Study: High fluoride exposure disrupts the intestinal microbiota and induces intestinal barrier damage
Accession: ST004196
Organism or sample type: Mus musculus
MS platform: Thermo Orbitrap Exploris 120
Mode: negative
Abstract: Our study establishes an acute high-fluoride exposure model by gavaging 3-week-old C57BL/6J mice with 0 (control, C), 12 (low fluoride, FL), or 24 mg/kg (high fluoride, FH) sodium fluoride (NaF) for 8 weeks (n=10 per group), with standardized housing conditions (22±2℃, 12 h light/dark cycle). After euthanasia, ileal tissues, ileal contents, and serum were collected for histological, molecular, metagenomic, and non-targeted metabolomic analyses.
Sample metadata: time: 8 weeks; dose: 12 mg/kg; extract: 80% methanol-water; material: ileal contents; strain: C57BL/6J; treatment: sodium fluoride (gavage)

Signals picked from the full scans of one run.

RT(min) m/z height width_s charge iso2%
5.32 467.3101 4.2e5 12 - -
5.32 345.2094 4.1e5 2 - -
5.32 385.2585 1.2e6 3 1 -
5.32 507.2046 5.9e5 5 - -
5.32 266.1028 4.6e5 2 - -
5.32 560.2317 4.4e5 2 1 -
5.32 491.7543 4.2e5 4 2 -
5.33 425.2454 1.4e6 5 1 34
5.33 300.1234 1.1e6 2 1 -
5.33 489.1940 7.9e5 4 1 -
5.33 779.5453 9.6e5 3 1 29
5.33 457.2562 7.1e5 5 1 -
5.33 537.1993 4.6e5 4 1 42
5.34 117.9284 3.2e6 1 - -
5.34 361.2374 7.1e5 2 1 -
5.34 701.4984 6.1e5 2 1 -
5.34 329.2326 6.1e5 4 1 -
5.34 347.1984 9.1e5 3 1 29
5.34 430.1211 4.0e5 3 1 33
5.35 80.3762 1.2e6 2 - -
5.35 411.1471 9.3e5 3 1 -
5.35 438.2618 7.6e5 3 1 -
5.35 791.3667 4.7e5 3 1 -
5.35 474.0604 4.7e5 3 - -
5.35 472.0633 4.5e5 3 - -
5.35 115.9204 2.2e6 3 - -
5.35 713.3506 2.2e6 2 1 36
5.35 635.8069 4.0e5 3 2 -
5.36 117.9284 3.2e6 3 - -
5.36 471.3106 1.2e6 3 1 -
5.36 469.2950 5.6e5 2 1 -
5.36 383.3273 5.1e5 2 1 -
5.36 445.2948 6.8e5 2 1 -
5.36 437.2810 4.9e5 3 - -
5.37 419.2558 5.7e5 20 - -
5.38 279.1595 1.3e6 4 1 -
5.38 498.1902 1.0e6 3 1 10
5.38 387.2529 9.9e5 3 - -
5.38 433.2584 6.4e5 3 1 -
5.38 495.2954 1.6e6 2 1 46
5.38 449.2899 1.1e6 2 1 -
5.38 335.2219 1.3e6 8 1 -
5.39 578.3260 2.2e6 2 1 -
5.39 639.4105 7.5e5 3 - -
5.39 190.9280 5.2e5 12 - -
5.39 359.2218 1.8e6 3 1 -
5.39 495.3311 7.4e5 3 1 -
5.39 476.2778 6.0e5 3 1 -
5.39 249.1490 4.5e5 3 - -
5.40 449.3260 7.9e5 2 1 -
5.40 492.2776 7.5e5 11 1 -
5.40 315.2534 7.0e5 3 1 -
5.40 347.2217 5.4e5 3 1 -
5.41 564.3297 1.9e6 2 1 -
5.41 383.3520 9.2e5 20 1 -
5.41 339.1653 8.4e5 2 1 -
5.41 444.3321 4.0e5 1 - -
5.41 309.2064 7.2e5 3 - -
5.41 297.2065 7.1e5 2 1 -
5.42 469.2948 8.8e5 3 1 -
5.42 447.3106 5.8e5 3 - -
5.42 285.2065 1.5e6 2 - -
5.42 475.2654 6.2e5 9 - -
5.42 541.2096 4.9e5 6 1 -
5.42 493.3152 4.5e5 3 1 -
5.43 400.2152 2.8e6 12 1 -
5.43 713.3509 1.9e6 3 1 41
5.43 820.5574 1.2e6 3 - -
5.43 554.1233 9.5e5 4 - -
5.43 861.5889 7.2e5 2 1 -
5.43 526.3121 5.3e5 2 - -
5.43 194.9054 4.1e5 4 - -
5.43 521.3063 4.0e5 3 - -
5.43 795.3097 2.9e6 3 1 20
5.43 492.7624 1.7e6 4 2 -
5.43 799.5706 1.6e6 3 1 21
5.43 821.5524 1.1e6 3 1 -
5.43 883.4996 9.8e5 3 1 91
5.43 524.2772 5.2e5 3 - -
5.43 578.2171 5.0e5 4 1 -
5.43 577.3636 4.8e5 2 - -
5.43 543.2984 4.6e5 12 - -
5.43 593.1367 4.3e5 3 - -
5.43 689.9112 4.2e5 3 - -
5.43 599.3188 4.1e5 15 - -
5.43 833.5168 4.1e5 39 - -
5.43 924.5015 4.0e5 3 1 -
5.44 115.9204 3.0e6 19 - -
5.44 516.3070 3.0e6 9 1 6
5.44 474.2617 2.4e6 8 - -
5.44 784.5429 1.9e6 3 - -
5.44 857.5957 1.7e6 3 1 16
5.44 489.2146 1.5e6 3 1 -
5.44 87.2877 1.3e6 1 - -
5.44 907.5942 1.1e6 3 1 26
5.44 972.6180 8.6e5 3 1 -
5.44 80.3762 7.2e5 2 - -
5.44 839.6010 4.5e5 2 1 -
5.44 617.3319 4.4e5 2 1 -
5.44 819.5525 2.1e6 3 - -
5.44 688.9094 1.1e6 2 2 -
5.44 886.6533 7.2e5 3 - -
5.44 512.1813 5.5e5 4 - -
5.44 887.5014 4.2e5 3 1 -
5.45 591.1346 2.0e6 3 1 -
5.45 493.7643 5.6e5 3 2 -
5.45 866.5011 5.5e5 3 - -
5.45 510.2220 1.3e6 3 1 -
5.45 520.3016 1.1e6 4 - -
5.45 781.5590 1.0e6 3 1 -
5.45 450.2308 4.3e5 10 - -
5.45 493.3536 4.1e5 4 - -
5.45 422.2570 6.1e5 2 1 -
5.46 510.1841 1.2e6 4 - -
5.46 579.3160 4.9e5 4 - -
5.46 539.3216 2.1e6 3 - -
5.46 580.3265 1.9e6 3 1 9
5.46 539.2150 1.1e6 6 1 -
5.46 537.2145 6.2e5 5 - -
5.46 698.2618 6.0e5 3 1 -
5.47 476.2776 2.3e6 3 1 -
5.47 626.3321 2.0e6 2 1 10
5.47 609.3632 7.1e5 3 1 -
5.47 616.3035 5.5e5 3 1 -
5.47 538.3523 1.3e6 2 1 -
5.48 293.2115 3.3e6 2 1 -
5.48 494.3603 1.7e6 26 - -
5.48 192.9284 4.0e5 3 - -
5.48 309.2063 1.5e6 2 1 -
5.48 588.3297 1.1e6 2 1 -
5.48 485.3263 8.3e5 2 1 -
5.48 787.3952 5.8e5 2 1 -
5.48 554.3003 4.9e5 1 - -
5.48 190.9279 4.8e5 2 - -
5.49 315.2532 3.1e6 2 1 -
5.49 371.2540 2.0e6 3 1 -
5.49 636.2597 9.8e5 2 1 -
5.49 558.3053 8.9e5 2 1 -
5.49 483.3134 5.7e5 2 1 -
5.49 529.3159 5.1e5 2 - -
5.49 567.3166 5.0e5 3 - -
5.50 910.6153 1.6e6 2 1 23
5.50 471.1792 7.2e5 2 - -
5.50 707.5448 5.8e5 2 - -
5.50 904.5937 8.9e5 2 1 -
5.50 689.4105 7.2e5 3 2 -
5.50 885.5022 6.2e5 4 - -
5.50 763.5411 5.0e5 2 - -
5.50 685.5035 4.3e5 3 - -
5.50 517.3024 4.0e5 3 - -
5.51 489.2151 2.1e6 3 1 -
5.51 577.3735 2.1e6 3 1 -
5.51 907.5942 1.4e6 3 1 25
5.51 969.6657 1.2e6 2 1 -
5.51 886.6524 8.5e5 3 - -
5.51 875.6038 7.7e5 2 1 -
5.51 677.2983 5.6e5 2 1 -
5.51 764.5477 5.3e5 3 - -
5.51 512.1813 4.7e5 4 - -
5.51 109.3234 4.2e5 3 - -
5.51 901.5110 4.2e5 3 1 -
5.51 703.5130 4.1e5 4 - -
5.51 195.8964 3.9e5 2 - -
5.51 87.2878 1.3e6 2 - -
5.51 701.4978 6.4e5 3 1 -
5.51 900.6460 5.3e5 3 1 -
5.52 489.1935 2.3e6 2 1 -
5.52 552.1265 1.1e6 4 1 -
5.52 688.9088 7.9e5 3 1 -
5.52 866.4998 7.6e5 3 - -
5.52 194.9053 7.4e5 3 - -
5.52 532.2082 6.3e5 4 - -
5.52 779.5452 6.1e5 3 1 -
5.52 474.2067 4.5e5 2 - -
5.52 857.5953 2.4e6 3 1 22
5.52 799.5703 1.6e6 3 1 22
5.52 454.2792 1.4e6 3 1 -
5.52 87.0628 1.2e6 3 - -
5.52 883.5001 9.7e5 3 1 -
5.52 493.2624 9.0e5 3 - -
5.52 506.2569 7.9e5 7 1 -
5.52 86.8408 5.6e5 2 - -
5.52 118.9325 5.1e5 10 - -
5.52 887.6552 4.9e5 3 - -
5.52 923.4946 4.7e5 4 - -
5.52 601.4669 4.7e5 2 - -
5.52 511.1860 4.5e5 4 - -
5.52 507.2042 1.0e6 4 1 -
5.52 699.3798 9.3e5 4 1 -
5.52 551.3210 5.6e5 2 - -
5.52 797.5547 4.3e5 2 - -
5.53 591.1346 2.6e6 4 1 17
5.53 425.2451 1.4e6 3 1 -
5.53 554.1232 9.6e5 4 1 37
5.53 507.2258 4.3e5 3 - -
5.54 531.2024 8.9e5 4 - -
5.54 795.6482 5.6e5 4 - -
5.54 447.2410 4.6e5 10 - -
5.54 459.2715 2.2e6 5 1 -
5.54 687.5188 5.1e5 2 1 -
